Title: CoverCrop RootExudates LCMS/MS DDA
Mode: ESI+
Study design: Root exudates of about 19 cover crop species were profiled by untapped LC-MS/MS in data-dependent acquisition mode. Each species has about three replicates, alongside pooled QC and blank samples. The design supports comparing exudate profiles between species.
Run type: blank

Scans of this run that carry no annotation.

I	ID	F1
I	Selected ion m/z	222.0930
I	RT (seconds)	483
                 mass    relative abundance
===========================================
              99.9336                    50
             107.0520                    45
             107.0840                    38
             125.0831                    39
             127.0640                    37
             165.0765                    43
             166.0850                    36
             176.9678                    38
             178.0115                    31
             179.0800                    45
             206.0948                    42
             207.0909                    35
             207.1013                    78
             207.1165                   100

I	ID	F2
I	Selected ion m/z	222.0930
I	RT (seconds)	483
                 mass    relative abundance
===========================================
              77.0396                    23
              89.0372                    27
              97.0715                    34
             100.0798                    23
             106.0743                    37
             122.0993                    34
             140.9611                    35
             144.0962                    34
             145.1129                    47
             180.0988                    26
             206.0909                    34
             206.1077                    34
             207.1020                    64
             207.1133                   100

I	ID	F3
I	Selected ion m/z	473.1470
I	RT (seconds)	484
                 mass    relative abundance
===========================================
             144.0799                    33
             164.0097                    27
             164.0234                    28
             193.0967                    36
             206.0371                    36
             206.0485                    54
             225.0804                    31
             252.1470                    35
             268.2682                    70
             288.1941                    27
             334.1567                   100
             414.1278                    44
             433.1782                    34
             473.1456                    34

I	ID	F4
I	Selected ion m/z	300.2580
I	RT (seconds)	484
                 mass    relative abundance
===========================================
             100.0763                   100
             101.0792                     5
             121.1026                     3
             282.2678                     5
             282.2762                     9
             282.2888                     6

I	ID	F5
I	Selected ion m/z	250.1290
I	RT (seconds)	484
                 mass    relative abundance
===========================================
              91.0568                    12
             123.0764                     7
             130.0855                     7
             131.0901                     9
             135.0820                     6
             149.0427                     9
             205.0968                     7
             208.1130                    33
             220.1147                    16
             221.1204                   100
             222.1242                    17
             234.1269                     8
             235.1345                    47
             236.1258                     7

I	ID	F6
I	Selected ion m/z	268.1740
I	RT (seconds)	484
                 mass    relative abundance
===========================================
             119.0850                    26
             121.1082                    39
             133.1128                    27
             162.0971                    25
             172.1066                    25
             177.1324                    39
             185.1223                    24
             208.1122                    24
             237.0768                    61
             240.1837                    29
             251.0945                    24
             252.0950                    41
             252.1061                    27
             268.1742                   100

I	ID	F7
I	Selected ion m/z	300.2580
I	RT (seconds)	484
                 mass    relative abundance
===========================================
             100.0758                   100
             101.0853                     6
             129.0757                     4
             282.2777                    11

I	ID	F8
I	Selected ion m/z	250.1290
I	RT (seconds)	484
                 mass    relative abundance
===========================================
              93.0733                    10
             107.0908                     8
             127.0094                    12
             135.1254                     8
             149.1337                    15
             195.1100                     9
             208.1168                    59
             209.1167                     8
             221.1213                   100
             222.1362                    37
             234.1401                    13
             235.0597                     7
             235.1396                    70
             246.0984                    10

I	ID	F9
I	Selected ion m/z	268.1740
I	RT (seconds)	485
                 mass    relative abundance
===========================================
              95.0841                    24
              95.0900                    77
              96.0985                    25
             105.0707                    38
             185.1282                    26
             194.1007                    25
             198.1296                    49
             209.1460                    26
             210.1311                    25
             212.1488                    23
             237.0756                   100
             252.1744                    53
             254.0782                    27
             268.1752                    66

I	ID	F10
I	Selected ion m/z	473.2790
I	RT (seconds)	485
                 mass    relative abundance
===========================================
             206.0471                   100
             231.1479                     8
             267.1031                    13
             268.2643                    51
             268.2805                    26
             269.2724                    19
             275.1314                    10
             296.1231                    13
             327.2474                     9
             329.1393                    11
             335.3103                    23
             335.3234                    11
             413.1421                    16
             414.2661                    10

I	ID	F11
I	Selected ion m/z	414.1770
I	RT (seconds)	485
                 mass    relative abundance
===========================================
              97.0395                    46
             105.0665                    24
             119.0860                   100
             164.8896                    23
             192.1057                    25
             231.7484                    33
             289.1177                    25
             327.1399                    38
             354.2546                    42
             373.2585                    26
             386.1841                    24
             387.0789                    25
             396.4362                    30
             406.8354                    35

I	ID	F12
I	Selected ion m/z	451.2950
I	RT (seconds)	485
                 mass    relative abundance
===========================================
             268.2650                   100
             269.2635                    10
             269.2811                     6
             411.2002                    41
             451.3004                     5

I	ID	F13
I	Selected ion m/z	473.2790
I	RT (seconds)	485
                 mass    relative abundance
===========================================
             195.0408                    14
             195.1063                    13
             206.0322                    12
             206.0462                    92
             268.2472                    19
             268.2642                   100
             268.2769                    52
             269.2631                    14
             335.3021                    19
             336.3159                    17
             372.1538                    13
             399.1466                    14
             416.2090                    11
             473.2808                    17

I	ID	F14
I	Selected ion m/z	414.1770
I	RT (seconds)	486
                 mass    relative abundance
===========================================
              97.1059                    82
             153.0315                    87
             154.1312                    80
             191.1047                    65
             205.0331                    75
             207.0996                    75
             219.1853                    65
             273.1133                    70
             315.0630                    73
             334.1084                   100
             338.1419                    73
             354.1275                    75
             357.1889                    70
             373.2300                    97

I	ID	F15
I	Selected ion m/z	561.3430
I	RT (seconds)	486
                 mass    relative abundance
===========================================
              58.0294                    73
              82.0813                    73
             202.1436                    34
             209.1075                    62
             266.1310                    91
             269.1286                    65
             305.1622                   100
             305.1757                    51
             426.2250                    56
             463.0913                    44
             481.2856                    34
             516.3397                    63
             522.1801                    36
             555.1976                    51

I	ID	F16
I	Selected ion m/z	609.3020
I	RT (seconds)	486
                 mass    relative abundance
===========================================
             177.1239                    89
             216.0994                    57
             216.1179                    62
             253.1039                    60
             275.1777                   100
             277.1669                    77
             288.1624                    51
             298.1582                    83
             381.2055                    91
             455.1683                    72
             510.1277                    55
             511.9513                    62
             550.3330                    51
             581.2839                    68

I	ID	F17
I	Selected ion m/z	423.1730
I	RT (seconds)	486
                 mass    relative abundance
===========================================
              89.0586                   100
             118.9749                    62
             129.1045                    79
             158.9616                    48
             245.1504                    54
             251.1110                    48
             289.1741                    60
             291.1277                    52
             306.1230                    69
             313.0800                    60
             333.2666                    50
             377.2466                    83
             382.1881                    81
             388.2168                    50

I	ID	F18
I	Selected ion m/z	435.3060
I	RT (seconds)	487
                 mass    relative abundance
===========================================
             134.1152                     7
             193.1313                     9
             214.0835                     4
             232.1459                     8
             236.1370                   100
             236.1472                    54
             278.1794                     6
             307.1943                     5
             323.2583                     7
             325.1620                     5
             353.1535                     7
             375.2979                    23
             375.3198                     8
             395.2244                     4

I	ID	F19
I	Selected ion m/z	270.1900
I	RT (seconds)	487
                 mass    relative abundance
===========================================
              69.0705                    59
             116.0585                    91
             184.1145                    58
             185.1163                    78
             198.1313                   100
             200.1416                    66
             210.1280                    92
             213.1513                    92
             226.1669                    59
             227.1589                    58
             227.1707                    57
             253.0950                    76
             253.1077                    60
             253.1187                    79

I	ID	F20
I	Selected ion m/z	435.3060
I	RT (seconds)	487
                 mass    relative abundance
===========================================
              97.0339                     5
             147.1176                     3
             193.1354                    18
             236.1379                   100
             237.1401                     9
             237.1609                     3
             324.2299                     3
             329.1350                     4
             375.2860                     3
             375.3030                    13
             401.2337                     5

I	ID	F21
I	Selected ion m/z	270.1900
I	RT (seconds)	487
                 mass    relative abundance
===========================================
             159.1057                    34
             169.0947                    21
             171.1176                    22
             197.1028                    27
             198.1300                    21
             199.1355                    25
             200.1425                    21
             210.1176                    22
             212.1511                    33
             222.1445                    22
             224.0715                    32
             237.1570                    22
             252.1783                   100
             254.0961                    25

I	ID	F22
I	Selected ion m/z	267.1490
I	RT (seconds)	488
                 mass    relative abundance
===========================================
             103.0564                    35
             105.0748                    48
             121.0991                    87
             123.1142                    35
             135.1175                    74
             161.1319                    69
             217.1882                    49
             217.1972                    93
             224.1388                    48
             226.1599                    63
             238.1599                    49
             249.0735                    36
             250.0831                   100
             252.1112                    48

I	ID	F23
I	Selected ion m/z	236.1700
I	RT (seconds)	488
                 mass    relative abundance
===========================================
              69.0689                    12
              79.0549                    12
              93.0706                    17
             105.0727                    29
             107.0835                    12
             109.1040                    18
             112.0806                    19
             121.1038                    31
             137.0971                    11
             177.1275                    15
             179.0869                    16
             207.1107                    40
             221.1243                   100
             222.1249                    11

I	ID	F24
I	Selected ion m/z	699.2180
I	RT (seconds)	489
                 mass    relative abundance
===========================================
             265.1024                    38
             265.1166                    73
             266.0339                    85
             279.0800                    38
             301.1440                   100
             351.1160                    40
             359.8877                    51
             419.4948                    67
             435.1275                    65
             447.2686                    47
             474.2001                    47
             576.9746                    75
             641.2958                    44
             695.2368                    45

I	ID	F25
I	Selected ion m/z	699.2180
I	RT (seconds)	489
                 mass    relative abundance
===========================================
             354.1049                    27
             363.7004                    31
             401.3677                    75
             417.2719                    27
             424.2150                    27
             473.1580                    19
             482.2281                    19
             529.3645                    19
             548.7982                    22
             561.8429                   100
             567.0184                    19
             591.0539                    27
             657.6395                    21
             677.3679                    19

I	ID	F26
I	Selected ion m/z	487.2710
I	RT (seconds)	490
                 mass    relative abundance
===========================================
              99.0832                    43
             100.1241                    46
             147.1244                    54
             193.0887                    48
             221.1300                    91
             261.1180                    63
             273.0344                    56
             274.1029                    76
             347.1707                    57
             349.1644                    59
             372.7409                   100
             384.9577                    44
             403.1703                    43
             425.2773                    52

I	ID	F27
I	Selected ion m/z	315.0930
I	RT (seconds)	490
                 mass    relative abundance
===========================================
              93.0722                    31
             102.0594                    37
             107.0885                    37
             135.0853                    39
             135.1192                    32
             158.1120                    25
             163.1118                   100
             177.1255                    26
             200.1388                    40
             207.1136                    53
             223.1333                    42
             247.2532                    46
             275.1505                    46
             298.2481                    50

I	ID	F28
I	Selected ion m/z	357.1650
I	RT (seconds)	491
                 mass    relative abundance
===========================================
             107.0815                    19
             111.0513                    12
             163.1125                    81
             177.1253                    20
             177.1335                    36
             185.0158                     7
             191.1044                   100
             191.1173                    13
             192.1105                    15
             280.1707                     9
             285.1844                    26
             298.2197                    10
             317.2093                     8
             318.1554                    24

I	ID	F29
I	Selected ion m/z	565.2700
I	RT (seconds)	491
                 mass    relative abundance
===========================================
             203.0945                    47
             207.1439                    46
             226.1064                    42
             226.9167                    47
             281.1854                    44
             323.1688                    44
             361.0562                    54
             447.2539                    42
             461.2644                    53
             461.9660                    65
             509.1041                   100
             523.5114                    49
             536.2725                    42
             557.2830                    58

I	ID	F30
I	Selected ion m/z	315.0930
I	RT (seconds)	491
                 mass    relative abundance
===========================================
              87.0319                    27
             135.0821                    26
             163.1098                   100
             178.1245                    22
             191.1117                    70
             193.1039                    22
             197.1396                    27
             202.1278                    24
             214.1222                    24
             256.1745                    23
             270.2780                    28
             271.2337                    22
             275.1091                    23
             298.2546                    23

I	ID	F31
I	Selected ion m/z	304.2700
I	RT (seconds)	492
                 mass    relative abundance
===========================================
              91.0548                   100
              92.0588                     4
             212.2384                    75
             213.2421                     7

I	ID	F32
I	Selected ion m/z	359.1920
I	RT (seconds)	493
                 mass    relative abundance
===========================================
              67.0591                   100
              80.9455                    40
             121.0299                    40
             163.1121                    65
             193.0866                    40
             211.1162                    42
             241.1335                    39
             266.1670                    39
             269.1260                    63
             278.2173                    65
             288.2345                    42
             291.0171                    39
             303.1646                    47
             319.1845                   100

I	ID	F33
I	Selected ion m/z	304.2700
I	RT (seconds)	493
                 mass    relative abundance
===========================================
              58.0656                     3
              91.0543                   100
              92.0585                     4
             212.2384                    81
             213.2393                     8

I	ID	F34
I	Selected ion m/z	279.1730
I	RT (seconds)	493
                 mass    relative abundance
===========================================
             201.0480                   100
             202.0499                     7
             247.0576                     3
             261.0781                     6
             262.0833                    57
             263.0843                    11

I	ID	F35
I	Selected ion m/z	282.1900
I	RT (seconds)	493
                 mass    relative abundance
===========================================
              95.0867                    54
             117.0721                    81
             134.1027                    75
             145.1024                   100
             149.0616                    56
             163.1172                    95
             185.1220                    54
             224.1474                    56
             226.1549                    65
             238.1596                    68
             250.1683                    85
             265.1011                    65
             268.1978                    65
             282.1879                    77

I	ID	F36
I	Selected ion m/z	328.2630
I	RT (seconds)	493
                 mass    relative abundance
===========================================
              95.0475                    17
             133.1051                    17
             135.0822                    16
             135.1227                    36
             145.0993                    17
             151.0843                    26
             163.1138                   100
             177.1013                    20
             191.1016                    50
             191.1103                    62
             217.8905                    19
             265.0479                    20
             272.1770                    19
             287.1627                    18

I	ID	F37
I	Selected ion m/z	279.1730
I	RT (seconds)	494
                 mass    relative abundance
===========================================
             201.0469                   100
             202.0465                     5
             202.0587                     6
             247.0592                     6
             262.0818                    67
             263.0874                    10

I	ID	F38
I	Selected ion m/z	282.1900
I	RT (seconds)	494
                 mass    relative abundance
===========================================
              65.0436                    31
              79.0552                    62
              91.0582                    86
             100.1198                    30
             134.0961                    34
             163.1153                   100
             188.0958                    34
             194.0955                    37
             195.1147                    26
             210.1190                    24
             211.1390                    39
             252.1773                    47
             266.1103                    26
             267.1281                    51

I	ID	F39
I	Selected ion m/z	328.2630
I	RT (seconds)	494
                 mass    relative abundance
===========================================
             107.0860                    18
             135.1207                    19
             155.0898                    15
             163.1119                   100
             173.0992                    13
             177.0919                    23
             191.1010                    29
             191.1214                    25
             219.1024                    37
             223.1322                    38
             272.1801                    19
             287.1487                    20
             288.0671                    12
             328.2662                    21

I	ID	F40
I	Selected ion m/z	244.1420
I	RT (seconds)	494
                 mass    relative abundance
===========================================
              79.0626                     5
              81.0731                     5
              95.0850                     3
             117.0650                     4
             119.0870                     5
             144.0853                    15
             145.0638                     7
             145.0692                    16
             146.0993                     4
             162.0912                   100
             163.0944                     8
             172.9973                     4
             174.0931                     7
             227.1546                     6

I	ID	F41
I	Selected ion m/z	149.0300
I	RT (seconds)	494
                 mass    relative abundance
===========================================
              77.0395                   100
              81.0728                     5
              91.0616                     3
             103.0547                     3
             105.0329                    45
             105.0393                    46
             106.0326                     4
             106.0377                     4
             135.1041                     3

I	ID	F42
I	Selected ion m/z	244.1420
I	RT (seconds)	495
                 mass    relative abundance
===========================================
              81.0765                     4
              82.0781                     4
              83.0900                     8
             117.0692                     6
             117.0775                     5
             143.0777                     6
             144.0809                    30
             145.0650                    11
             145.0722                    11
             162.0920                   100
             163.0944                    12
             184.1225                     5
             188.1202                     4
             226.1649                     6

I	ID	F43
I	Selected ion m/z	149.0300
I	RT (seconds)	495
                 mass    relative abundance
===========================================
              77.0395                   100
              95.0638                     3
             105.0336                    76
             105.0432                    21
             105.0721                     5
             107.0757                     4

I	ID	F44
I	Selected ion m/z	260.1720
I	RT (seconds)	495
                 mass    relative abundance
===========================================
              91.0559                    91
             117.0742                   100
             159.0252                    50
             174.1293                    65
             186.1322                    50
             191.0654                    52
             191.0806                    78
             211.0577                    63
             217.0928                    76
             228.0935                    61
             231.1142                    59
             239.1249                    67
             244.1264                    56
             245.0847                    56

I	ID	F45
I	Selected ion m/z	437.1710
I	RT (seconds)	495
                 mass    relative abundance
===========================================
             111.0817                    56
             159.0777                    72
             163.0405                    67
             173.1309                   100
             286.7132                    56
             303.2008                    78
             317.1941                    69
             329.2453                    69
             340.3134                    67
             362.2733                    69
             374.1994                    56
             396.2095                    64
             402.2522                    92
             419.3290                    67

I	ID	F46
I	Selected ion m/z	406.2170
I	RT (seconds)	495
                 mass    relative abundance
===========================================
             115.0777                     7
             153.0996                    13
             163.1125                    51
             164.1161                    11
             191.1094                    56
             223.1359                    52
             237.1476                     7
             251.1322                   100
             252.1355                     7
             255.1553                    11
             265.1404                     8
             314.2234                    18
             365.1982                     7
             371.1995                    12

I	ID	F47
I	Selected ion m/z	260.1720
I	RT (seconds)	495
                 mass    relative abundance
===========================================
              96.9440                    28
             107.0876                    37
             121.0669                    46
             136.9409                    29
             147.1038                    42
             156.0863                    28
             189.1905                    29
             203.0889                    33
             215.0902                    42
             217.0913                   100
             228.1729                    39
             231.1216                    28
             245.0545                    35
             248.1411                    28

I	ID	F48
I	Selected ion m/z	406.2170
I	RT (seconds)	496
                 mass    relative abundance
===========================================
             149.0981                    14
             163.1108                    25
             163.1175                    21
             191.1103                    68
             223.1315                    20
             223.1434                    18
             237.1546                    12
             251.1277                   100
             251.1443                    18
             252.1283                    11
             255.1537                    26
             255.1617                    12
             256.1702                    12
             346.2315                    17

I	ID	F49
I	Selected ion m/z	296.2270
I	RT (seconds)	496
                 mass    relative abundance
===========================================
              81.0710                    26
              95.0867                   100
             100.1102                    21
             100.1145                    51
             109.1010                    49
             121.1012                    33
             135.1251                    34
             147.1222                    26
             163.1144                    38
             197.1596                    20
             232.1295                    20
             239.1637                    17
             255.1806                    20
             278.1902                    21

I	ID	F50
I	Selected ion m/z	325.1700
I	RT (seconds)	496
                 mass    relative abundance
===========================================
              98.0988                    18
             124.1044                    12
             124.1117                    12
             137.0969                    19
             174.0975                    12
             180.1754                    59
             180.1853                    36
             182.0983                    12
             195.0637                    17
             208.1656                    46
             208.1732                   100
             267.1382                    13
             268.1846                    18
             285.1050                    29

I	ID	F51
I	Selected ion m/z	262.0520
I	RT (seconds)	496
                 mass    relative abundance
===========================================
              91.0576                     8
             105.0316                     6
             175.0505                     7
             175.0605                     6
             175.1546                     6
             177.1585                     5
             189.0786                     6
             206.0773                     9
             230.1028                     9
             233.1206                     8
             245.0606                     5
             246.1401                     8
             247.0599                   100
             248.0663                     8

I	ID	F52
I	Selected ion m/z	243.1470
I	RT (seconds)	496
                 mass    relative abundance
===========================================
              81.0700                     8
              81.0771                     8
             105.0397                    13
             119.0924                     8
             124.1209                     9
             144.0783                     8
             144.0893                    15
             145.0663                    13
             147.0741                    16
             161.1081                     8
             162.0932                   100
             167.0874                    10
             171.1090                    10
             187.1378                     9

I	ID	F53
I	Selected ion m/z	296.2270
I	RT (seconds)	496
                 mass    relative abundance
===========================================
              67.0542                    20
              93.0721                    38
             100.1128                   100
             109.1006                    22
             126.0497                    19
             145.1122                    18
             160.9963                    18
             161.1464                    25
             209.1129                    32
             209.1230                    19
             224.1195                    20
             255.1724                    32
             256.1538                    23
             278.1912                    18

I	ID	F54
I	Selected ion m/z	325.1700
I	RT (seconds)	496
                 mass    relative abundance
===========================================
              95.0858                    16
              98.0987                    21
             100.1191                    15
             105.0645                    10
             121.1062                    21
             124.1115                    17
             124.1188                    12
             146.1016                    13
             173.1351                    12
             180.1778                   100
             208.1689                    44
             237.1674                    14
             285.1172                    23
             307.2591                    29

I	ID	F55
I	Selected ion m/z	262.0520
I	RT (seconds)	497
                 mass    relative abundance
===========================================
              81.0724                    16
             109.0750                     8
             162.0506                     9
             178.0380                     8
             180.1004                    12
             191.0850                    14
             204.0901                    13
             230.1118                    11
             242.0304                     8
             246.1219                    10
             247.0576                   100
             247.1344                    17
             248.0593                    10
             248.1380                     9

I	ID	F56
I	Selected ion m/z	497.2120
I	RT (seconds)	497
                 mass    relative abundance
===========================================
             110.0335                    15
             110.0415                    11
             123.0454                    10
             210.0873                   100
             211.0892                     4
             309.1325                     7
             311.1480                    11

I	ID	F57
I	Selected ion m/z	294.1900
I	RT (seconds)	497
                 mass    relative abundance
===========================================
              91.0571                    52
             119.0899                    32
             121.1056                    35
             131.0846                    59
             147.0867                    29
             167.0450                    30
             191.1815                    29
             224.1058                    44
             239.2015                    33
             250.1548                    31
             252.1634                    30
             276.1849                    49
             277.1009                    58
             279.2115                   100

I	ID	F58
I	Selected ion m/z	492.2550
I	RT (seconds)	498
                 mass    relative abundance
===========================================
             232.1563                    14
             259.1337                    42
             263.1621                    11
             273.1629                    12
             291.1987                    11
             292.1649                    15
             299.1150                    10
             319.1591                    49
             323.1850                    61
             351.1819                   100
             355.2086                    19
             377.2166                    11
             458.1160                    23
             474.1625                    11

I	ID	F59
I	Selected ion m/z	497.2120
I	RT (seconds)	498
                 mass    relative abundance
===========================================
             110.0342                    25
             110.0426                     4
             123.0434                    10
             209.0793                     3
             210.0861                   100
             211.0927                     5
             309.1370                    11
             311.1471                    10

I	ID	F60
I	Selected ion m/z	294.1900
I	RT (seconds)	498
                 mass    relative abundance
===========================================
              93.0705                    34
             121.0475                    32
             123.0817                    41
             131.0872                    36
             151.1266                    32
             194.0451                    27
             206.0670                    36
             208.1094                    36
             209.1082                    47
             212.1138                    26
             218.0996                    38
             224.0574                    34
             250.1810                   100
             276.1728                    35

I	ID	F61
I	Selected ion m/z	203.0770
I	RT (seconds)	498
                 mass    relative abundance
===========================================
              91.0519                    10
              91.0576                    30
              95.0910                     5
             107.0910                     7
             115.0528                     8
             119.0805                     5
             124.9997                     9
             129.0717                    15
             131.0817                    51
             131.0895                   100
             132.0912                     9
             158.1020                    10
             162.1264                     5
             173.1076                     6

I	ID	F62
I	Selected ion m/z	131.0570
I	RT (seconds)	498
                 mass    relative abundance
===========================================
              57.9395                     7
              81.9353                    11
              91.0532                   100
              91.0582                    44
              97.9489                     7
              97.9560                    25
              98.9673                    10
             100.9617                    10
             114.0507                     8
             115.0563                    27
             116.0616                    23
             124.9633                    11
             126.9681                     7
             128.0658                    16

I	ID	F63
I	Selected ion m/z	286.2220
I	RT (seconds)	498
                 mass    relative abundance
===========================================
             109.0996                    59
             124.9982                    44
             148.0280                    54
             163.0600                    43
             203.0197                    44
             230.1581                    54
             238.0827                    52
             240.1756                    61
             244.0827                    44
             245.1659                    46
             269.1299                    56
             269.1733                   100
             269.2089                    46
             270.2218                    52

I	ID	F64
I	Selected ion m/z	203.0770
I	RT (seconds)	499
                 mass    relative abundance
===========================================
              73.0270                     4
              91.0529                     9
             122.0699                     6
             128.0608                     4
             129.0741                    13
             131.0870                   100
             132.0854                    15
             141.0764                     5
             142.0762                     4
             162.0395                     3
             163.0602                     4
             185.0966                     4

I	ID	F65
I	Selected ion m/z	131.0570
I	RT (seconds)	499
                 mass    relative abundance
===========================================
              81.9377                    11
              91.0515                    49
              91.0570                   100
              92.0600                    11
              97.9565                    18
              98.9656                    36
             103.0579                     9
             115.0480                    14
             115.0569                    22
             117.0804                    12
             124.9639                     9
             127.0579                    26
             128.0603                    11
             129.0755                    10

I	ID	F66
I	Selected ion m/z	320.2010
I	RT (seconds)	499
                 mass    relative abundance
===========================================
             176.1478                    18
             181.0604                    34
             203.0730                    22
             218.1106                    26
             234.1014                    18
             239.0820                    16
             250.1413                    17
             260.1582                    47
             265.1678                    43
             275.0919                    25
             279.0985                    18
             279.1371                    20
             279.1798                    24
             320.2006                   100

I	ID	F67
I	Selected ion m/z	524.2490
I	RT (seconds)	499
                 mass    relative abundance
===========================================
              89.0630                    55
             205.0850                    38
             236.0999                    37
             281.1455                    47
             296.1503                    47
             296.9458                    33
             351.2262                    33
             360.0272                    47
             388.1969                    34
             421.2339                    75
             461.2844                    34
             483.3182                   100
             484.9813                    41
             491.9618                    78

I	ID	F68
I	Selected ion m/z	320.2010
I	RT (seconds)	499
                 mass    relative abundance
===========================================
              92.0595                    29
             121.1088                    28
             125.0805                    39
             161.1358                    22
             168.0846                    19
             209.0909                    22
             221.0624                    29
             233.1045                    46
             260.1717                   100
             279.0935                    21
             279.1812                    38
             279.2444                    20
             302.2930                    20
             303.2486                    46

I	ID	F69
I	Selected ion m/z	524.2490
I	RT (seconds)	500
                 mass    relative abundance
===========================================
              82.0687                    72
              99.0879                    52
             165.1024                    52
             172.0974                    49
             271.1703                    32
             289.1231                    32
             289.1752                   100
             298.1359                    32
             464.8937                    68
             480.3238                    49
             480.3854                    32
             484.3261                    47
             508.2768                    34
             509.3172                    37

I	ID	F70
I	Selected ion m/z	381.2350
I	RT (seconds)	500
                 mass    relative abundance
===========================================
              97.0722                    37
             141.0757                    24
             163.0814                    26
             163.1490                    24
             171.0617                   100
             173.0835                    41
             184.0482                    23
             227.1751                    24
             253.1372                    25
             280.1747                    38
             295.1670                    31
             329.7894                    24
             336.3093                    46
             381.2297                    54

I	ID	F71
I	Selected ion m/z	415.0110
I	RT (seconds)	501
                 mass    relative abundance
===========================================
             100.0809                    13
             104.0692                    12
             189.0970                    14
             231.1423                    11
             259.1308                    16
             263.1723                    19
             273.1471                    14
             291.1592                    18
             296.2932                    58
             296.3066                   100
             319.1539                    22
             320.1631                    12
             374.1809                    12
             375.1609                    11

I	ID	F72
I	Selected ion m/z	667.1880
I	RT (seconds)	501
                 mass    relative abundance
===========================================
             165.0880                    53
             207.0609                    62
             251.1310                    76
             322.3247                    58
             367.1313                    80
             395.1112                    56
             437.9051                    53
             453.1296                    87
             471.1630                   100
             481.2643                    53
             516.8882                    53
             542.2599                    82
             621.2698                    56
             631.3031                    53

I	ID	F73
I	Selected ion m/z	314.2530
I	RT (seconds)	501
                 mass    relative abundance
===========================================
             106.0737                    44
             109.1056                    56
             146.0967                    79
             173.0969                    59
             186.1257                    60
             186.1451                    57
             187.1351                   100
             243.2000                    79
             256.2253                    56
             258.2350                    46
             271.2400                    72
             287.2142                    49
             296.2121                    59
             296.2363                    63

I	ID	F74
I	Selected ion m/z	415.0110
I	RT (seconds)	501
                 mass    relative abundance
===========================================
             119.0856                    19
             135.1247                     7
             203.1454                     8
             231.1354                    10
             259.1368                    11
             263.1618                     9
             291.1605                    15
             291.1778                     9
             296.2952                   100
             323.1846                     8
             334.1901                     8
             345.1640                     8
             374.2000                    10
             397.2837                     9

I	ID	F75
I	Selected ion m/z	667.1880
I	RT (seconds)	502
                 mass    relative abundance
===========================================
             194.0064                    72
             207.0532                    61
             262.0540                    63
             321.0004                    52
             327.0980                    87
             336.0557                   100
             351.1916                    52
             383.2555                    65
             441.1336                    54
             473.1674                    59
             479.3344                    59
             506.0584                   100
             524.6124                    76
             601.7265                    57

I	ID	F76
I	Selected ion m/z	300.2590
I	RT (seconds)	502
                 mass    relative abundance
===========================================
              58.0647                    22
              58.0691                    14
              97.1013                    21
             104.0639                    22
             104.0723                   100
             104.0784                    20
             125.0454                    14
             171.1239                    13
             174.0926                    13
             200.1551                    17
             228.1857                    27
             259.1423                    24
             265.1482                    17
             286.2171                    14

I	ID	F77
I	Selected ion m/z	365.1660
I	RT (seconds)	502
                 mass    relative abundance
===========================================
             161.0586                    38
             188.1013                    43
             208.0781                    41
             234.0770                    50
             237.0247                    50
             269.1962                    44
             279.1317                    49
             291.1150                    40
             324.1884                    62
             324.3649                    40
             325.1644                    46
             347.1815                    91
             347.2085                   100
             365.1658                    74

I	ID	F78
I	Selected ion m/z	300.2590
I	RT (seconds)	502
                 mass    relative abundance
===========================================
              58.0665                    32
              85.0340                     8
              93.0705                     8
             104.0607                    13
             104.0711                   100
             104.0793                    46
             105.0722                    15
             144.0942                    13
             198.0912                    10
             242.1569                    11
             258.1513                     8
             264.1768                    11
             282.1817                     8
             282.2199                    18

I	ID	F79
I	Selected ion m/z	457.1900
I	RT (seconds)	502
                 mass    relative abundance
===========================================
             147.0820                    31
             223.0960                    19
             259.0570                    19
             264.1111                    35
             293.2063                    23
             315.1274                    49
             323.0322                    19
             350.2637                    31
             372.2073                    23
             385.1573                   100
             386.1722                    61
             397.1577                    49
             411.3607                    20
             424.2475                    25

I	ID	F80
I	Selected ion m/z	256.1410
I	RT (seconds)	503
                 mass    relative abundance
===========================================
              81.0765                     9
             107.0939                    14
             109.0999                    14
             150.1435                    18
             186.0985                     9
             200.1095                    53
             214.1251                   100
             215.1255                    27
             222.1266                    15
             226.1226                    47
             227.1200                     7
             238.1618                    24
             239.1609                    15
             241.1459                     8

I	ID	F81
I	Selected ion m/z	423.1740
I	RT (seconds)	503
                 mass    relative abundance
===========================================
             105.0287                    56
             105.0362                    54
             124.0518                    43
             131.0874                    56
             138.0636                    42
             167.1253                    74
             173.0551                    68
             173.0634                   100
             210.0869                    39
             218.1550                    39
             237.1313                    65
             255.1369                    75
             319.1939                    40
             325.1742                    47

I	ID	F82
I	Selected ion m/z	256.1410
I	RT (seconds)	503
                 mass    relative abundance
===========================================
              81.0717                     8
             186.0926                    13
             187.1023                     7
             198.1250                    11
             200.1030                    25
             200.1126                    24
             201.1101                    19
             208.1152                     9
             209.1161                     7
             214.1252                   100
             226.1251                    61
             227.1301                    10
             238.1629                    26
             240.1260                     7

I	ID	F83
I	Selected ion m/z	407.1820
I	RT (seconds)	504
                 mass    relative abundance
===========================================
              70.0696                    13
             105.0354                    65
             121.1039                    10
             173.0588                   100
             173.0703                    19
             174.0656                    16
             194.1227                    10
             210.1314                     9
             238.1383                     9
             255.1427                    28
             256.1434                     8
             331.1736                    11
             343.1584                    14
             344.1637                     9

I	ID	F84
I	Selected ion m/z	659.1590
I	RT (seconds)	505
                 mass    relative abundance
===========================================
             170.0497                    13
             207.0647                    27
             229.0442                    74
             229.0588                    59
             265.1132                   100
             266.1100                    32
             291.1444                    13
             329.0725                    28
             343.1312                    15
             394.2333                    13
             437.2418                    22
             487.4061                    18
             600.3566                    15
             601.2637                    26

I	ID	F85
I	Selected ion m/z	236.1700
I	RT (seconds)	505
                 mass    relative abundance
===========================================
              79.0574                    15
              98.0655                    15
             109.1043                    10
             112.0792                    10
             121.0987                     8
             122.9725                    10
             133.1030                    14
             147.1139                     9
             159.1243                     9
             163.1488                    12
             173.1342                     8
             207.1080                    19
             208.1116                    29
             221.1216                   100

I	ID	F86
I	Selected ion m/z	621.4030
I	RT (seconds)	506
                 mass    relative abundance
===========================================
             144.0800                    70
             149.0229                    63
             207.0631                    56
             285.1210                    81
             311.1920                    60
             368.1711                    58
             411.1630                    60
             418.1494                    56
             435.7255                    63
             440.2573                    72
             449.1688                    60
             476.2127                   100
             538.9611                    93
             576.2197                    60

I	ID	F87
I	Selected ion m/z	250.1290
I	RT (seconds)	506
                 mass    relative abundance
===========================================
              67.0596                     5
              93.0638                     4
             145.1034                     6
             166.0884                     4
             208.0928                     5
             208.1111                     5
             208.1801                     5
             220.1153                    18
             221.1215                   100
             222.1022                     9
             222.1253                    38
             235.1366                    62
             236.1404                     6
             250.1268                     6

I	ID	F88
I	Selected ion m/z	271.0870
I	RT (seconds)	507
                 mass    relative abundance
===========================================
             189.1238                    12
             193.1059                     4
             199.9917                     4
             225.0826                     5
             226.1548                     4
             229.1671                     4
             230.1513                    11
             239.0932                   100
             240.0839                     5
             240.0949                     8
             254.1124                    78
             255.1115                    30
             255.1224                     7
             255.2006                     4

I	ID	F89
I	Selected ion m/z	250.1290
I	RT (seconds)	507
                 mass    relative abundance
===========================================
             180.1419                     5
             203.1837                     6
             208.0974                    14
             208.1139                     7
             209.0972                     6
             220.1116                     9
             221.1215                   100
             222.0457                     7
             222.1289                    26
             223.1423                     9
             233.0984                     8
             235.1266                    20
             235.1354                    49
             236.1411                     6

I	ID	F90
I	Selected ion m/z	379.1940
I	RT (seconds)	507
                 mass    relative abundance
===========================================
             159.0907                    78
             163.0801                    50
             168.9796                    52
             192.1393                    54
             215.1314                    50
             219.0454                    50
             240.1123                    54
             254.9478                    50
             268.2234                    72
             291.1899                    66
             293.1543                    66
             303.2162                    68
             333.1945                    50
             339.2619                   100

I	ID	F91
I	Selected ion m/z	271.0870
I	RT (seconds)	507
                 mass    relative abundance
===========================================
             107.0154                     5
             169.1185                    10
             186.1272                     6
             200.1438                     6
             207.1261                    12
             211.1387                     7
             225.0653                     7
             225.0753                    16
             239.0875                    46
             240.0920                    18
             253.1798                     5
             253.1900                     7
             254.1129                   100
             255.1123                    35
